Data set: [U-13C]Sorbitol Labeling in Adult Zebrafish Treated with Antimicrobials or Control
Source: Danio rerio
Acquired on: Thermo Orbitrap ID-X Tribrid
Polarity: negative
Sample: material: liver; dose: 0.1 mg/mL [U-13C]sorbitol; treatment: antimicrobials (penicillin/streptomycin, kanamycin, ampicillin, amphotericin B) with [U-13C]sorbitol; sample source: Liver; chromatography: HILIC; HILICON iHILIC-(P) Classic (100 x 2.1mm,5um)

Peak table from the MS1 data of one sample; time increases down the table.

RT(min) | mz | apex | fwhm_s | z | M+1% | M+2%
13.99 | 342.939 | 3.0e3 | 9 | - | - | -
14.00 | 78.959 | 7.1e4 | 4 | - | - | -
14.00 | 174.961 | 6.8e4 | 23 | - | - | -
14.00 | 272.927 | 4.0e3 | 17 | - | - | -
14.03 | 103.041 | 6.0e3 | 9 | - | - | -
14.03 | 293.178 | 4.1e3 | 16 | - | - | -
14.03 | 116.072 | 3.9e3 | 15 | - | - | -
14.03 | 156.942 | 3.8e3 | 2 | - | - | -
14.04 | 125.900 | 2.6e4 | 4 | - | - | -
14.05 | 120.039 | 3.3e3 | 2 | - | - | -
14.05 | 174.884 | 3.2e3 | 7 | - | - | -
14.06 | 89.025 | 8.7e4 | 5 | - | - | -
14.06 | 174.945 | 4.6e3 | 10 | - | - | -
14.08 | 201.027 | 5.0e3 | 30 | - | - | -
14.08 | 173.423 | 3.2e3 | 29 | - | - | -
14.09 | 101.025 | 5.2e3 | 5 | - | - | -
14.09 | 116.935 | 4.4e3 | 3 | - | - | -
14.09 | 132.868 | 4.0e3 | 20 | - | - | -
14.09 | 88.041 | 2.9e3 | 7 | - | - | -
14.10 | 202.079 | 2.5e4 | 3 | - | - | -
14.10 | 174.946 | 5.1e3 | 14 | - | - | -
14.11 | 118.993 | 5.1e3 | 6 | - | - | -
14.12 | 78.959 | 5.8e4 | 8 | - | - | -
14.12 | 125.900 | 3.4e4 | 5 | - | - | -
14.12 | 134.866 | 3.2e3 | 17 | - | - | -
14.13 | 87.009 | 3.7e3 | 10 | - | - | -
14.13 | 156.941 | 3.0e3 | 2 | - | - | -
14.16 | 75.009 | 3.6e3 | 5 | - | - | -
14.17 | 121.031 | 3.2e3 | 8 | - | - | -
14.18 | 171.103 | 3.2e3 | 19 | - | - | -
14.19 | 173.424 | 3.0e3 | 5 | - | - | -
14.20 | 272.926 | 4.2e3 | 7 | - | - | -
14.20 | 96.961 | 3.8e3 | 6 | - | - | -
14.21 | 174.961 | 4.9e4 | 7 | - | - | -
14.21 | 125.900 | 3.5e4 | 5 | - | - | -
14.21 | 156.950 | 5.5e3 | 17 | - | - | -
14.22 | 78.959 | 5.1e4 | 8 | - | - | -
14.22 | 174.960 | 4.4e4 | 31 | - | - | -
14.23 | 112.052 | 4.9e3 | 7 | - | - | -
14.23 | 99.008 | 4.6e3 | 4 | - | - | -
14.23 | 141.013 | 3.7e3 | 4 | - | - | -
14.24 | 125.900 | 3.5e4 | 10 | - | - | -
14.25 | 101.025 | 4.1e3 | 4 | - | - | -
14.25 | 127.016 | 3.3e3 | 10 | - | - | -
14.26 | 78.959 | 1.0e4 | 5 | - | - | -
14.26 | 156.942 | 4.3e3 | 6 | - | - | -
14.26 | 442.018 | 3.5e3 | 11 | - | - | -
14.27 | 283.266 | 4.1e3 | 9 | - | - | -
14.29 | 174.952 | 2.8e4 | 7 | - | - | -
14.33 | 156.991 | 2.9e4 | 12 | - | - | -
14.34 | 174.961 | 4.0e4 | 34 | - | - | -
14.34 | 121.031 | 3.5e3 | 9 | - | - | -
14.34 | 101.025 | 3.2e3 | 3 | - | - | -
14.35 | 275.017 | 5.4e3 | 9 | - | - | -
14.35 | 275.019 | 4.2e3 | 11 | - | - | -
14.35 | 88.004 | 2.9e3 | 5 | - | - | -
14.37 | 201.027 | 4.9e3 | 39 | - | - | -
14.37 | 88.988 | 3.2e3 | 37 | - | - | -
14.37 | 273.002 | 3.1e3 | 8 | - | - | -
14.37 | 127.898 | 2.9e3 | 7 | - | - | -
14.39 | 78.959 | 5.1e4 | 9 | - | - | -
14.39 | 103.041 | 9.5e3 | 5 | - | - | -
14.39 | 141.013 | 3.4e3 | 7 | - | - | -
14.39 | 101.061 | 3.0e3 | 4 | - | - | -
14.40 | 116.072 | 4.3e3 | 14 | - | - | -
14.41 | 174.967 | 5.0e3 | 27 | - | - | -
14.42 | 75.009 | 3.5e3 | 3 | - | - | -
14.43 | 256.949 | 4.8e3 | 18 | - | - | -
14.44 | 174.952 | 2.2e4 | 4 | - | - | -
14.44 | 191.026 | 5.2e3 | 6 | - | - | -
14.44 | 191.025 | 5.0e3 | 10 | - | - | -
14.44 | 87.009 | 4.9e3 | 7 | - | - | -
14.45 | 255.235 | 9.3e3 | 5 | - | - | -
14.45 | 115.041 | 3.7e3 | 3 | - | - | -
14.45 | 180.031 | 3.2e3 | 7 | - | - | -
14.46 | 68.996 | 3.3e4 | 34 | - | - | -
14.46 | 111.009 | 2.4e4 | 8 | - | - | -
14.46 | 121.031 | 3.6e3 | 8 | - | - | -
14.46 | 174.969 | 3.2e3 | 8 | - | - | -
14.48 | 117.020 | 4.6e3 | 14 | - | - | -
14.48 | 243.011 | 3.7e3 | 24 | - | - | -
14.51 | 272.927 | 3.3e3 | 7 | - | - | -
14.51 | 193.026 | 3.2e3 | 10 | - | - | -
14.52 | 156.949 | 5.6e3 | 36 | - | - | -
14.54 | 156.991 | 2.4e4 | 7 | - | - | -
14.54 | 99.007 | 5.2e3 | 3 | - | - | -
14.55 | 304.061 | 4.3e3 | 10 | 1 | 15 | -
14.56 | 125.900 | 3.7e4 | 4 | - | - | -
14.56 | 147.030 | 3.3e3 | 30 | - | - | -
14.57 | 173.423 | 3.0e3 | 17 | - | - | -
14.58 | 192.025 | 3.4e3 | 4 | - | - | -
14.59 | 78.959 | 5.8e4 | 13 | - | - | -
14.59 | 156.950 | 4.5e3 | 45 | - | - | -
14.59 | 112.052 | 3.7e3 | 7 | - | - | -
14.60 | 125.900 | 4.0e4 | 9 | - | - | -
14.60 | 174.951 | 2.0e4 | 4 | - | - | -
14.61 | 278.943 | 5.5e3 | 6 | - | - | -
14.61 | 99.008 | 3.4e3 | 3 | - | - | -
14.61 | 174.884 | 3.1e3 | 17 | - | - | -
14.62 | 482.962 | 1.4e4 | 9 | - | - | -
14.62 | 402.995 | 3.5e3 | 10 | - | - | -
14.63 | 118.993 | 1.2e4 | 43 | - | - | -
14.63 | 141.013 | 5.0e3 | 2 | - | - | -
14.63 | 272.926 | 3.9e3 | 6 | - | - | -
14.64 | 155.002 | 8.6e4 | 58 | - | - | -
14.65 | 156.991 | 2.2e4 | 16 | - | - | -
14.65 | 141.014 | 4.5e3 | 4 | - | - | -
14.65 | 248.975 | 4.3e3 | 20 | - | - | -
14.67 | 127.015 | 3.5e3 | 11 | - | - | -
14.70 | 112.999 | 8.4e3 | 54 | - | - | -
14.72 | 121.031 | 3.9e3 | 11 | - | - | -
14.73 | 78.959 | 5.0e4 | 7 | - | - | -
14.73 | 157.124 | 3.5e3 | 5 | - | - | -
14.74 | 112.052 | 4.9e3 | 5 | - | - | -
14.74 | 88.041 | 3.5e3 | 7 | - | - | -
14.75 | 156.950 | 5.1e3 | 37 | - | - | -
14.76 | 174.952 | 2.2e4 | 2 | - | - | -
14.76 | 141.014 | 4.6e3 | 5 | - | - | -
14.76 | 243.011 | 4.1e3 | 11 | - | - | -
14.76 | 82.041 | 3.6e3 | 7 | - | - | -
14.77 | 78.959 | 6.1e3 | 5 | - | - | -
14.78 | 114.936 | 3.5e4 | 41 | - | - | -
14.78 | 120.038 | 1.3e4 | 17 | - | - | -
14.78 | 88.004 | 2.9e3 | 7 | - | - | -
14.79 | 371.538 | 4.5e3 | 11 | 2 | 37 | -
14.80 | 174.953 | 2.0e4 | 6 | - | - | -
14.80 | 173.423 | 3.1e3 | 19 | - | - | -
14.81 | 125.900 | 3.6e4 | 2 | - | - | -
14.82 | 78.959 | 4.1e4 | 10 | - | - | -
14.86 | 129.056 | 2.9e3 | 11 | - | - | -
14.87 | 125.900 | 3.9e4 | 6 | - | - | -
14.87 | 174.967 | 5.2e3 | 7 | - | - | -
14.88 | 141.013 | 4.0e3 | 4 | - | - | -
14.91 | 155.002 | 8.4e4 | 4 | 1 | 1 | -
14.91 | 176.935 | 4.7e3 | 58 | - | - | -
14.91 | 191.021 | 3.4e3 | 8 | - | - | -
14.91 | 121.032 | 3.1e3 | 11 | - | - | -
14.93 | 270.103 | 3.1e3 | 5 | - | - | -
14.94 | 125.900 | 3.3e4 | 2 | - | - | -
14.94 | 174.970 | 3.0e3 | 27 | - | - | -
14.95 | 120.038 | 1.4e4 | 8 | - | - | -
14.95 | 112.052 | 5.3e3 | 6 | - | - | -
14.95 | 99.007 | 5.2e3 | 6 | - | - | -
14.95 | 141.014 | 4.6e3 | 4 | - | - | -
14.95 | 119.032 | 3.2e3 | 3 | - | - | -
14.96 | 78.959 | 4.3e4 | 3 | - | - | -
14.96 | 117.020 | 5.6e3 | 9 | - | - | -
14.96 | 87.009 | 4.2e3 | 4 | - | - | -
14.99 | 112.988 | 8.0e3 | 16 | - | - | -
15.00 | 174.961 | 3.8e4 | 27 | - | - | -
15.01 | 125.900 | 3.2e4 | 9 | 1 | 2 | -
15.02 | 142.020 | 1.9e4 | 39 | - | - | -
15.03 | 94.981 | 3.6e4 | 6 | - | - | -
15.04 | 68.996 | 3.3e4 | 3 | - | - | -
15.04 | 96.970 | 3.0e4 | 101 | - | - | -
15.04 | 141.014 | 4.7e3 | 3 | - | - | -
15.04 | 119.032 | 3.4e3 | 4 | - | - | -
15.06 | 256.961 | 7.3e3 | 8 | - | - | -
15.06 | 174.991 | 3.0e3 | 11 | - | - | -
15.07 | 129.056 | 3.4e3 | 4 | - | - | -
15.08 | 174.948 | 4.1e3 | 8 | - | - | -
15.09 | 78.959 | 4.4e4 | 3 | - | - | -
15.09 | 174.952 | 1.9e4 | 2 | - | - | -
15.10 | 103.040 | 2.4e4 | 4 | - | - | -
15.10 | 99.020 | 3.6e3 | 5 | - | - | -
15.11 | 101.024 | 1.4e4 | 34 | - | - | -
15.12 | 73.030 | 2.4e4 | 60 | - | - | -
15.14 | 130.087 | 1.9e4 | 51 | - | - | -
15.14 | 99.007 | 9.7e3 | 5 | - | - | -
15.14 | 174.108 | 4.6e3 | 15 | - | - | -
15.14 | 131.083 | 3.1e3 | 5 | - | - | -
15.15 | 78.959 | 3.4e4 | 4 | - | - | -
15.16 | 118.993 | 1.2e4 | 24 | - | - | -
15.16 | 99.008 | 5.4e3 | 4 | - | - | -
15.18 | 125.900 | 4.0e4 | 8 | - | - | -
15.18 | 78.959 | 3.9e4 | 2 | - | - | -
15.18 | 191.020 | 3.1e4 | 8 | 1 | 6 | -
15.18 | 120.038 | 1.4e4 | 5 | - | - | -
15.18 | 131.082 | 7.6e3 | 13 | - | - | -
15.18 | 121.031 | 4.5e3 | 25 | - | - | -
15.19 | 174.951 | 2.1e4 | 5 | - | - | -
15.19 | 101.025 | 4.8e3 | 8 | - | - | -
15.19 | 119.032 | 3.2e3 | 5 | - | - | -
15.19 | 110.025 | 3.0e3 | 3 | - | - | -
15.21 | 112.052 | 5.4e3 | 7 | 1 | 12 | -
15.22 | 174.961 | 3.5e4 | 31 | - | - | -
15.22 | 119.037 | 8.4e3 | 32 | - | - | -
15.22 | 256.949 | 3.3e3 | 5 | - | - | -
15.23 | 78.959 | 3.1e4 | 2 | - | - | -
15.23 | 87.009 | 3.3e3 | 4 | - | - | -
15.23 | 111.021 | 3.1e3 | 7 | - | - | -
15.24 | 120.039 | 1.1e4 | 5 | - | - | -
15.25 | 121.031 | 4.3e3 | 22 | - | - | -
15.26 | 78.959 | 3.2e4 | 2 | - | - | -
15.27 | 174.951 | 8.7e3 | 5 | - | - | -
15.28 | 176.936 | 3.9e3 | 4 | - | - | -
15.29 | 174.952 | 1.8e4 | 5 | - | - | -
15.29 | 338.989 | 7.5e3 | 9 | 1 | 10 | -
15.30 | 78.959 | 3.3e4 | 2 | - | - | -
15.32 | 68.996 | 4.5e4 | 10 | - | - | -
15.33 | 78.959 | 3.6e4 | 6 | - | - | -
15.33 | 151.043 | 3.1e3 | 43 | - | - | -
15.35 | 243.011 | 5.3e3 | 7 | - | - | -
15.35 | 147.030 | 3.2e3 | 39 | - | - | -
15.39 | 155.002 | 8.7e4 | 34 | - | - | -
15.39 | 270.103 | 3.4e3 | 2 | - | - | -
15.40 | 78.959 | 2.3e4 | 2 | - | - | -
15.41 | 68.996 | 4.2e4 | 11 | - | - | -
15.41 | 125.900 | 3.8e4 | 13 | - | - | -
15.42 | 256.949 | 3.1e3 | 8 | - | - | -
15.42 | 99.020 | 2.9e3 | 15 | - | - | -
15.43 | 174.961 | 3.0e4 | 31 | - | - | -
15.43 | 174.966 | 4.8e3 | 5 | - | - | -
15.44 | 116.934 | 1.1e4 | 50 | - | - | -
15.45 | 73.030 | 2.3e4 | 16 | 1 | 3 | -
15.45 | 120.038 | 1.9e4 | 17 | - | - | -
15.46 | 78.958 | 3.6e3 | 3 | - | - | -
15.47 | 112.988 | 8.7e3 | 18 | - | - | -
15.47 | 151.043 | 2.9e3 | 4 | - | - | -
15.48 | 174.952 | 1.6e4 | 4 | - | - | -
15.48 | 174.965 | 4.3e3 | 6 | - | - | -
15.48 | 156.950 | 4.1e3 | 22 | - | - | -
15.49 | 94.981 | 4.3e4 | 39 | - | - | -
15.49 | 248.975 | 3.8e3 | 10 | - | - | -
15.50 | 256.904 | 3.5e3 | 9 | - | - | -
15.51 | 88.041 | 4.0e3 | 3 | - | - | -
15.51 | 99.008 | 3.2e3 | 4 | - | - | -
15.52 | 78.959 | 3.5e4 | 4 | - | - | -
15.53 | 121.030 | 3.8e3 | 11 | - | - | -
15.54 | 155.002 | 9.1e4 | 3 | 1 | 2 | -
15.54 | 174.951 | 7.0e3 | 4 | - | - | -
15.55 | 120.038 | 1.7e4 | 14 | - | - | -
15.55 | 141.014 | 4.8e3 | 3 | - | - | -
15.56 | 320.978 | 5.2e3 | 8 | - | - | -
15.57 | 182.989 | 9.0e4 | 5 | - | - | -
15.59 | 117.019 | 8.6e3 | 113 | - | - | -
15.60 | 78.959 | 3.6e4 | 4 | - | - | -
15.60 | 256.949 | 3.6e3 | 6 | - | - | -
15.61 | 116.934 | 1.1e4 | 20 | - | - | -
15.61 | 141.014 | 3.9e3 | 5 | - | - | -
15.61 | 106.041 | 3.4e3 | 5 | - | - | -
15.62 | 117.020 | 3.9e3 | 5 | - | - | -
15.63 | 125.900 | 3.8e4 | 6 | - | - | -
15.63 | 256.904 | 3.2e3 | 3 | - | - | -
15.65 | 174.960 | 3.3e4 | 20 | - | - | -
15.69 | 115.041 | 3.4e3 | 14 | - | - | -
15.71 | 142.020 | 2.0e4 | 25 | - | - | -
15.72 | 141.014 | 3.7e3 | 4 | - | - | -
15.73 | 68.996 | 3.1e4 | 5 | - | - | -
15.74 | 78.959 | 4.6e4 | 6 | - | - | -
15.75 | 125.900 | 3.8e4 | 5 | - | - | -
15.76 | 117.019 | 5.8e3 | 4 | - | - | -
15.77 | 78.959 | 4.1e4 | 2 | - | - | -
15.77 | 174.948 | 3.2e3 | 8 | - | - | -
15.78 | 174.968 | 3.4e3 | 5 | - | - | -
15.78 | 521.983 | 3.2e3 | 5 | - | - | -
15.79 | 174.964 | 7.6e3 | 5 | - | - | -
15.80 | 101.061 | 3.1e3 | 4 | - | - | -
15.81 | 68.996 | 4.6e4 | 13 | - | - | -
15.81 | 78.959 | 4.0e4 | 5 | - | - | -
15.81 | 99.007 | 4.8e3 | 14 | - | - | -
15.81 | 141.014 | 4.4e3 | 10 | - | - | -
15.82 | 155.002 | 9.3e4 | 21 | - | - | -
15.85 | 123.902 | 8.6e4 | 3 | - | - | -
15.85 | 125.900 | 3.8e4 | 8 | - | - | -
15.85 | 582.037 | 7.5e3 | 10 | 1 | 23 | 8
15.85 | 256.902 | 5.3e3 | 64 | - | - | -
15.86 | 579.027 | 4.4e4 | 10 | 1 | 19 | 9
15.86 | 174.952 | 2.0e4 | 7 | - | - | -
15.86 | 402.995 | 1.1e4 | 9 | 1 | 12 | -
15.86 | 289.009 | 1.0e4 | 8 | 2 | 19 | -
15.86 | 175.024 | 3.0e3 | 8 | - | - | -
15.87 | 113.024 | 6.7e3 | 10 | - | - | -
15.87 | 106.041 | 5.1e3 | 5 | - | - | -
15.88 | 243.011 | 4.1e3 | 11 | - | - | -
15.89 | 82.041 | 3.2e3 | 20 | - | - | -
15.90 | 78.959 | 3.7e4 | 3 | - | - | -
15.92 | 155.002 | 9.0e4 | 42 | - | - | -
15.95 | 123.902 | 9.4e4 | 3 | - | - | -
15.95 | 141.014 | 4.6e3 | 4 | - | - | -
15.97 | 115.040 | 3.5e3 | 7 | - | - | -
15.98 | 125.900 | 4.0e4 | 8 | - | - | -
15.98 | 174.952 | 1.6e4 | 5 | - | - | -
15.99 | 103.040 | 2.8e4 | 57 | - | - | -
16.00 | 173.424 | 3.1e3 | 5 | - | - | -
16.02 | 114.936 | 3.9e4 | 57 | - | - | -
16.02 | 120.038 | 1.9e4 | 5 | - | - | -
16.03 | 112.999 | 5.0e3 | 4 | - | - | -
16.03 | 101.061 | 3.1e3 | 8 | - | - | -
16.03 | 88.004 | 3.0e3 | 7 | - | - | -
16.04 | 141.014 | 3.7e3 | 9 | - | - | -
16.06 | 119.037 | 1.1e4 | 19 | - | - | -
16.06 | 174.966 | 4.8e3 | 10 | - | - | -
16.07 | 78.959 | 3.3e4 | 13 | - | - | -
16.07 | 173.423 | 3.0e3 | 20 | - | - | -
16.08 | 94.981 | 3.6e4 | 4 | - | - | -
16.09 | 78.959 | 2.7e4 | 4 | - | - | -
16.09 | 120.038 | 1.8e4 | 7 | - | - | -
16.09 | 283.265 | 4.8e3 | 5 | - | - | -
16.11 | 112.937 | 3.2e3 | 2 | - | - | -
16.12 | 112.999 | 6.8e3 | 6 | - | - | -
16.12 | 151.043 | 4.0e3 | 15 | - | - | -
16.13 | 174.961 | 2.9e4 | 95 | - | - | -
16.14 | 78.959 | 3.0e4 | 4 | - | - | -
16.15 | 180.031 | 3.2e3 | 5 | - | - | -
16.16 | 88.041 | 3.3e3 | 10 | - | - | -
16.16 | 173.424 | 3.2e3 | 12 | - | - | -
16.21 | 120.038 | 1.9e4 | 5 | - | - | -
16.22 | 114.936 | 4.1e4 | 14 | - | - | -
16.23 | 88.004 | 4.8e3 | 5 | - | - | -
16.23 | 82.041 | 3.4e3 | 5 | - | - | -
16.24 | 171.103 | 4.5e3 | 132 | - | - | -
16.25 | 121.031 | 6.2e3 | 6 | 1 | 11 | -
16.29 | 174.952 | 1.7e4 | 10 | - | - | -
16.32 | 120.038 | 1.8e4 | 16 | - | - | -
16.33 | 73.029 | 2.3e4 | 14 | - | - | -
16.34 | 125.900 | 3.6e4 | 4 | - | - | -
16.34 | 78.959 | 2.8e4 | 6 | - | - | -
16.34 | 174.947 | 2.9e3 | 3 | - | - | -
16.37 | 147.030 | 3.5e3 | 27 | - | - | -
16.39 | 174.965 | 6.6e3 | 5 | - | - | -
16.39 | 174.967 | 3.4e3 | 5 | - | - | -
16.40 | 68.996 | 4.1e4 | 4 | - | - | -
16.40 | 125.900 | 3.3e4 | 2 | - | - | -
16.40 | 112.999 | 6.7e3 | 5 | - | - | -
16.42 | 174.952 | 1.5e4 | 8 | - | - | -
16.43 | 78.959 | 2.9e4 | 5 | - | - | -
16.43 | 117.019 | 7.5e3 | 19 | - | - | -
16.43 | 256.949 | 3.0e3 | 25 | - | - | -
16.44 | 174.960 | 4.0e4 | 51 | - | - | -
16.44 | 112.052 | 8.3e3 | 8 | - | - | -
16.44 | 156.950 | 4.7e3 | 39 | - | - | -
16.44 | 127.015 | 3.0e3 | 6 | - | - | -
16.45 | 248.975 | 3.8e3 | 17 | - | - | -
16.47 | 78.959 | 2.5e4 | 2 | - | - | -
16.48 | 94.981 | 3.4e4 | 3 | - | - | -
16.50 | 99.007 | 6.5e3 | 7 | - | - | -
16.51 | 121.031 | 5.6e3 | 17 | - | - | -
16.51 | 88.041 | 3.1e3 | 4 | - | - | -
16.52 | 125.900 | 3.9e4 | 15 | - | - | -
16.54 | 125.900 | 3.0e4 | 3 | - | - | -
16.60 | 121.031 | 5.0e3 | 7 | - | - | -
16.60 | 101.061 | 3.2e3 | 10 | - | - | -
16.61 | 78.959 | 2.8e4 | 7 | - | - | -
16.62 | 130.087 | 2.1e4 | 92 | - | - | -
16.67 | 112.052 | 7.0e3 | 5 | - | - | -
16.70 | 78.959 | 2.5e4 | 4 | - | - | -
16.70 | 201.027 | 4.1e3 | 7 | - | - | -
16.71 | 174.952 | 1.5e4 | 3 | - | - | -
16.73 | 156.950 | 3.9e3 | 61 | - | - | -
16.74 | 101.025 | 4.3e3 | 4 | 1 | 11 | -
16.75 | 142.020 | 1.8e4 | 92 | - | - | -
16.77 | 147.029 | 3.3e3 | 4 | - | - | -
16.77 | 180.031 | 3.1e3 | 5 | - | - | -
16.79 | 125.900 | 4.0e4 | 8 | - | - | -
16.83 | 73.029 | 2.4e4 | 11 | - | - | -
16.83 | 174.991 | 4.7e3 | 11 | - | - | -
16.83 | 130.060 | 3.3e3 | 14 | - | - | -
16.84 | 78.959 | 2.7e4 | 5 | - | - | -
16.84 | 101.025 | 4.2e3 | 4 | - | - | -
16.85 | 112.999 | 9.1e3 | 4 | - | - | -
16.85 | 174.967 | 3.2e3 | 9 | - | - | -
16.86 | 125.900 | 3.9e4 | 3 | - | - | -
16.86 | 88.041 | 4.1e3 | 5 | - | - | -
16.86 | 76.970 | 3.6e3 | 9 | - | - | -
16.86 | 174.948 | 3.5e3 | 4 | - | - | -
16.88 | 94.981 | 4.3e4 | 38 | - | - | -
16.88 | 121.031 | 4.8e3 | 8 | - | - | -
16.89 | 119.037 | 1.4e4 | 10 | - | - | -
16.89 | 174.951 | 1.0e4 | 6 | - | - | -
16.89 | 156.950 | 4.4e3 | 22 | - | - | -
16.91 | 174.951 | 1.2e4 | 8 | - | - | -
16.91 | 173.423 | 3.0e3 | 4 | - | - | -
16.92 | 174.969 | 3.1e3 | 4 | - | - | -
16.93 | 125.900 | 4.0e4 | 5 | - | - | -
16.94 | 78.959 | 2.6e4 | 4 | - | - | -
16.94 | 121.031 | 5.3e3 | 5 | - | - | -
16.94 | 115.041 | 3.6e3 | 9 | - | - | -
16.96 | 130.087 | 2.1e4 | 5 | - | - | -
16.97 | 99.007 | 5.7e3 | 2 | - | - | -
16.97 | 248.975 | 4.0e3 | 5 | - | - | -
16.98 | 174.947 | 3.3e3 | 3 | - | - | -
17.00 | 121.031 | 6.0e3 | 5 | - | - | -
17.01 | 120.038 | 2.1e4 | 10 | - | - | -
17.01 | 243.011 | 4.1e3 | 14 | - | - | -
17.02 | 147.030 | 2.9e3 | 21 | - | - | -
17.03 | 78.959 | 2.5e4 | 7 | - | - | -
17.04 | 112.999 | 6.8e3 | 2 | - | - | -
17.07 | 111.020 | 3.0e3 | 7 | - | - | -
17.08 | 123.989 | 3.6e3 | 13 | - | - | -
17.10 | 75.009 | 4.2e3 | 3 | - | - | -
17.11 | 78.959 | 2.8e4 | 3 | - | - | -
17.11 | 174.949 | 5.2e3 | 5 | - | - | -
17.12 | 119.037 | 1.2e4 | 21 | - | - | -
17.12 | 151.043 | 3.0e3 | 72 | - | - | -
17.13 | 88.041 | 3.7e3 | 8 | - | - | -
17.16 | 78.959 | 2.6e4 | 8 | - | - | -
17.17 | 125.900 | 3.8e4 | 5 | - | - | -
17.17 | 112.999 | 8.1e3 | 2 | - | - | -
17.20 | 83.025 | 2.8e4 | 177 | - | - | -
